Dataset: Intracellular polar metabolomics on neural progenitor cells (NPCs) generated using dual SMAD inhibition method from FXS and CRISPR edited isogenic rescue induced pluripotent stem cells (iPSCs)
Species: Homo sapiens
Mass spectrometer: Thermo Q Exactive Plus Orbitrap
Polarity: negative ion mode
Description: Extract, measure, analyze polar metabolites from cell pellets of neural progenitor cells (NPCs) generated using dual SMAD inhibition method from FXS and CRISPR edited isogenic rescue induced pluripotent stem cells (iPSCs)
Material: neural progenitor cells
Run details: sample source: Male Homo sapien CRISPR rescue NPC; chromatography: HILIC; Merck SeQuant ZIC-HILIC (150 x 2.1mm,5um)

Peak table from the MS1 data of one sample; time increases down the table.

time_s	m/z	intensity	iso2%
636	331.901	1.3e5	-
636	176.950	1.1e5	-
636	198.917	7.9e4	-
636	149.035	7.8e4	-
637	332.969	5.6e5	-
637	235.913	3.7e5	-
637	236.023	1.9e5	-
637	410.946	1.6e5	-
637	134.041	1.1e5	-
637	356.862	1.0e5	-
637	306.908	9.9e4	-
637	174.954	9.4e4	-
637	97.958	8.4e4	-
637	146.024	7.4e4	-
637	486.857	7.2e4	-
637	226.941	4.7e5	-
638	322.930	2.6e5	-
638	384.886	1.3e5	-
640	175.062	6.1e5	-
640	110.035	6.1e5	-
640	150.066	6.1e5	-
640	82.040	6.0e5	-
640	107.024	5.9e5	-
640	124.050	5.7e5	-
640	147.067	5.6e5	-
640	93.008	5.3e5	-
640	95.024	5.0e5	-
640	149.046	4.5e5	-
640	162.066	4.3e5	-
640	172.062	4.1e5	-
640	177.077	3.8e5	-
640	173.046	3.8e5	-
640	160.051	3.5e5	-
640	156.935	3.2e5	-
640	190.073	3.1e5	-
640	99.019	3.1e5	-
640	146.035	2.9e5	-
640	116.024	2.9e5	-
640	138.066	2.8e5	-
640	97.039	2.8e5	-
640	158.046	2.7e5	-
640	135.030	2.6e5	-
640	123.019	2.5e5	-
640	94.003	2.5e5	-
640	139.050	2.3e5	-
640	166.061	2.3e5	-
640	134.071	2.3e5	-
640	76.003	2.3e5	-
640	152.045	2.3e5	-
640	164.046	2.3e5	-
640	135.055	2.2e5	-
640	201.078	2.2e5	-
640	120.019	2.0e5	-
640	108.055	2.0e5	-
640	188.057	2.0e5	-
640	225.089	1.9e5	-
640	191.057	1.9e5	-
640	111.055	1.8e5	-
640	200.093	1.7e5	-
640	138.030	1.7e5	-
640	140.045	1.7e5	-
640	132.019	1.6e5	-
640	178.061	1.6e5	-
640	135.019	1.6e5	-
640	161.082	1.6e5	-
640	193.072	1.5e5	-
640	113.034	1.5e5	-
640	164.082	1.5e5	-
640	96.055	1.5e5	-
640	162.077	1.5e5	-
640	199.073	1.4e5	-
640	203.056	1.4e5	-
640	135.066	1.4e5	-
640	165.077	1.3e5	-
640	142.040	1.3e5	-
640	158.071	1.3e5	-
640	158.035	1.2e5	-
640	203.093	1.2e5	-
640	176.082	1.1e5	-
640	79.029	1.1e5	-
640	126.018	1.1e5	-
640	152.926	9.9e4	-
640	96.044	9.7e4	-
640	94.976	9.6e4	-
640	90.026	8.9e4	-
640	221.067	8.7e4	-
640	242.104	8.3e4	-
640	178.072	7.3e4	-
640	246.099	7.0e4	-
640	180.077	7.0e4	-
640	257.115	7.0e4	-
640	267.100	6.7e4	-
641	148.963	3.0e5	-
641	324.919	1.6e5	-
641	183.067	1.6e5	-
641	124.006	1.6e5	-
641	200.986	1.3e5	-
641	118.950	8.5e4	-
641	213.078	7.7e4	-
643	246.062	3.3e5	-
643	237.091	3.2e5	-
643	122.975	1.9e5	-
643	228.051	1.5e5	-
643	588.076	1.1e5	-
643	103.002	9.8e4	-
643	340.931	7.9e4	-
644	288.950	1.7e5	-
644	186.964	1.4e5	-
644	146.024	7.7e4	-
644	150.055	7.0e4	-
644	134.053	6.7e4	-
646	80.964	5.6e5	-
646	305.570	8.5e4	-
646	259.013	6.5e4	-
647	134.042	1.0e5	-
647	103.998	8.1e4	-
647	275.018	7.5e4	-
649	305.069	3.3e5	-
649	264.942	1.2e5	-
649	158.126	7.0e4	-
649	306.067	6.4e4	-
649	261.073	1.6e5	-
650	247.057	4.0e5	-
650	229.046	2.2e5	-
650	330.892	3.5e5	-
651	97.958	3.7e5	-
651	253.914	2.4e5	-
651	332.881	2.0e5	-
651	272.914	1.8e5	-
651	96.989	1.3e5	-
651	282.953	7.9e4	-
651	408.869	7.5e4	-
651	271.925	6.5e4	-
652	236.893	2.2e5	-
652	314.871	2.0e5	-
653	138.970	5.5e5	-
653	98.963	4.0e5	-
653	96.962	3.8e5	-
653	175.936	3.7e5	-
653	79.956	2.2e5	-
653	426.879	2.0e5	-
653	176.932	1.8e5	-
653	349.902	1.4e5	-
653	154.086	9.6e4	-
653	96.971	8.5e4	-
653	97.963	8.4e4	-
653	410.857	8.3e4	-
653	131.044	7.9e4	-
654	254.904	4.5e5	-
654	196.923	2.6e5	-
654	216.919	8.3e4	-
654	172.051	8.0e4	-
654	148.014	8.0e4	-
654	165.018	7.8e4	-
655	350.891	1.1e5	-
656	270.925	5.3e5	-
656	141.066	9.7e4	-
656	156.926	8.9e4	-
656	132.029	8.0e4	-
656	179.034	7.4e4	-
657	80.964	5.3e5	-
657	189.040	2.8e5	-
657	352.959	9.6e4	-
657	185.111	7.6e4	-
657	130.929	7.5e4	-
659	350.900	1.0e5	-
659	293.997	9.4e4	-
659	118.950	7.6e4	-
659	312.942	7.4e4	-
660	135.030	2.1e5	-
660	191.009	2.0e5	-
660	158.035	1.0e5	-
660	217.073	9.6e4	-
660	161.082	9.6e4	-
660	504.930	9.0e4	-
660	191.093	8.1e4	-
660	360.024	1.4e5	-
661	105.045	5.5e5	-
661	186.078	4.8e5	-
661	189.077	3.4e5	-
661	198.078	3.1e5	-
661	119.024	2.8e5	-
661	173.082	2.7e5	-
661	146.071	2.5e5	-
661	214.073	2.3e5	-
661	138.066	2.0e5	-
661	196.062	1.8e5	-
661	150.030	1.8e5	-
661	183.067	1.7e5	-
661	134.071	1.6e5	-
661	89.013	1.6e5	-
661	138.030	1.5e5	-
661	119.060	1.5e5	-
661	205.072	1.5e5	-
661	146.054	1.4e5	-
661	176.057	1.4e5	-
661	120.019	1.3e5	-
661	94.003	1.3e5	-
661	178.061	1.3e5	-
661	203.093	1.3e5	-
661	165.077	1.3e5	-
661	135.066	1.2e5	-
661	211.073	1.2e5	-
661	212.094	1.2e5	-
661	199.062	1.2e5	-
661	96.055	1.1e5	-
661	147.055	1.1e5	-
661	169.051	1.0e5	-
661	162.077	1.0e5	-
661	150.041	9.9e4	-
661	164.082	9.7e4	-
661	170.046	9.6e4	-
661	142.040	9.1e4	-
661	140.045	8.6e4	-
661	74.989	7.5e4	-
661	292.924	7.4e4	-
661	243.044	7.0e4	-
661	100.003	6.9e4	-
661	182.046	6.6e4	-
662	483.965	7.2e4	-
663	372.971	2.0e5	-
663	412.870	8.9e4	-
663	86.031	7.6e4	-
663	371.974	7.2e4	-
664	103.002	8.4e4	-
666	94.982	1.0e5	-
666	140.071	7.5e4	-
666	179.034	7.0e4	-
666	262.057	4.2e5	-
667	134.041	1.2e5	-
668	244.046	1.7e5	-
669	191.011	1.7e5	-
669	196.894	9.0e4	-
669	96.965	8.0e4	-
669	170.081	6.3e4	-
670	80.964	5.6e5	-
670	157.013	4.1e5	-
670	205.035	1.8e5	-
670	198.917	8.5e4	-
670	454.813	7.0e4	-
670	338.989	3.7e5	-
670	604.070	1.6e5	-
672	96.976	5.4e5	-
672	129.031	4.5e5	-
672	174.954	8.5e4	-
672	297.869	8.2e4	-
672	103.998	6.4e4	-
673	133.051	3.6e5	-
673	135.030	1.9e5	-
673	201.078	1.5e5	-
673	178.061	1.0e5	-
673	133.059	1.0e5	-
673	200.093	1.0e5	-
673	196.062	9.9e4	-
673	211.073	9.6e4	-
673	96.044	8.8e4	-
673	158.071	8.1e4	-
673	185.046	6.8e4	-
674	296.870	5.8e5	-
674	158.924	1.2e5	-
674	185.111	9.2e4	-
674	110.043	8.4e4	-
674	452.824	7.7e4	-
674	256.917	7.1e4	-
676	163.049	9.7e4	-
676	158.126	6.5e4	-
676	315.879	2.0e5	-
677	255.913	1.4e5	-
677	481.978	1.3e5	-
677	174.954	1.2e5	-
677	152.034	6.9e4	-
677	152.926	6.9e4	-
679	402.045	1.4e5	-
679	256.910	1.0e5	-
679	376.844	7.3e4	-
679	153.055	6.9e4	-
679	170.081	6.5e4	-
679	392.857	2.7e5	-
680	286.068	5.2e5	-
680	444.012	2.3e5	-
680	154.964	1.5e5	-
680	134.053	6.5e4	-
680	402.057	2.5e5	-
680	462.023	1.4e5	-
682	316.877	1.6e5	-
682	191.010	1.1e5	-
682	122.060	6.4e4	-
682	272.089	9.1e4	-
683	102.026	8.4e4	-
683	143.047	6.3e4	-
685	134.041	1.1e5	-
685	171.077	8.3e4	-
686	294.993	2.8e5	-
686	154.998	8.8e4	-
686	185.154	7.6e4	-
686	174.012	6.8e4	-
686	336.887	6.7e4	-
686	137.071	6.4e4	-
687	191.010	1.1e5	-
687	354.044	9.2e4	-
687	237.902	8.5e4	-
687	168.066	6.9e4	-
689	96.055	6.8e4	-
690	245.030	8.5e4	-
690	512.791	7.8e4	-
690	203.093	6.9e4	-
691	432.126	8.7e4	-
691	252.917	7.7e4	-
692	103.002	1.1e5	-
692	138.066	1.1e5	-
692	152.926	7.0e4	-
692	132.029	6.9e4	-
693	211.073	7.7e4	-
693	199.062	7.2e4	-
693	191.093	7.2e4	-
693	195.905	6.8e4	-
693	153.029	6.5e4	-
693	502.930	6.3e4	-
696	176.943	3.1e5	-
696	103.998	7.2e4	-
698	434.814	2.6e5	-
698	304.061	1.4e5	-
698	174.954	1.3e5	-
698	166.017	1.1e5	-
698	157.030	9.4e4	-
698	158.035	8.6e4	-
698	109.003	8.1e4	-
698	150.055	7.3e4	-
698	198.917	6.8e4	-
698	464.099	1.1e5	-
699	135.011	1.2e5	-
699	499.150	1.2e5	-
699	130.929	6.3e4	-
699	96.965	6.3e4	-
700	74.992	1.6e5	-
700	154.050	7.2e4	-
700	298.157	6.6e4	-
700	122.043	6.3e4	-
702	139.003	6.9e4	-
702	176.046	6.7e4	-
702	302.052	7.1e4	-
702	404.095	6.3e4	-
703	170.081	6.4e4	-
706	80.964	5.6e5	-
706	179.034	9.1e4	-
706	342.113	8.2e4	-
706	314.895	7.0e4	-
708	134.051	9.2e4	-
708	141.066	8.2e4	-
708	162.077	7.1e4	-
708	191.093	6.5e4	-
709	94.976	1.1e5	-
709	138.030	7.9e4	-
709	579.076	8.4e4	-
711	240.871	9.6e4	-
711	237.871	7.0e4	-
711	414.888	6.7e4	-
712	248.024	1.4e5	-
712	204.033	1.3e5	-
712	402.995	1.2e5	-
712	94.983	9.5e4	-
712	238.870	7.6e4	-
712	132.041	6.7e4	-
713	80.964	5.4e5	-
714	657.006	8.0e4	-
714	234.872	6.6e4	-
715	386.034	1.7e5	-
715	152.045	1.2e5	-
715	200.093	1.2e5	-
715	133.059	1.1e5	-
715	89.013	1.1e5	-
715	145.013	1.0e5	-
715	146.054	9.4e4	-
715	164.082	8.2e4	-
715	340.203	8.1e4	-
715	152.034	7.9e4	-
715	142.040	6.8e4	-
716	265.148	2.1e5	-
716	74.992	1.6e5	-
716	233.030	9.8e4	-
716	146.024	9.6e4	-
718	95.012	1.3e5	-
718	521.984	7.4e4	-
719	94.982	1.1e5	-
721	80.964	5.4e5	-
721	135.030	2.2e5	-
721	94.003	1.7e5	-
721	178.061	1.3e5	-
721	134.071	1.3e5	-
721	176.057	1.0e5	-
721	199.062	1.0e5	-
721	176.046	9.9e4	-
721	96.055	9.0e4	-
721	149.035	7.9e4	-
721	276.895	7.8e4	-
721	109.003	7.6e4	-
721	203.057	7.4e4	-
721	339.200	3.7e5	-
722	176.950	1.6e5	-
722	211.073	1.1e5	-
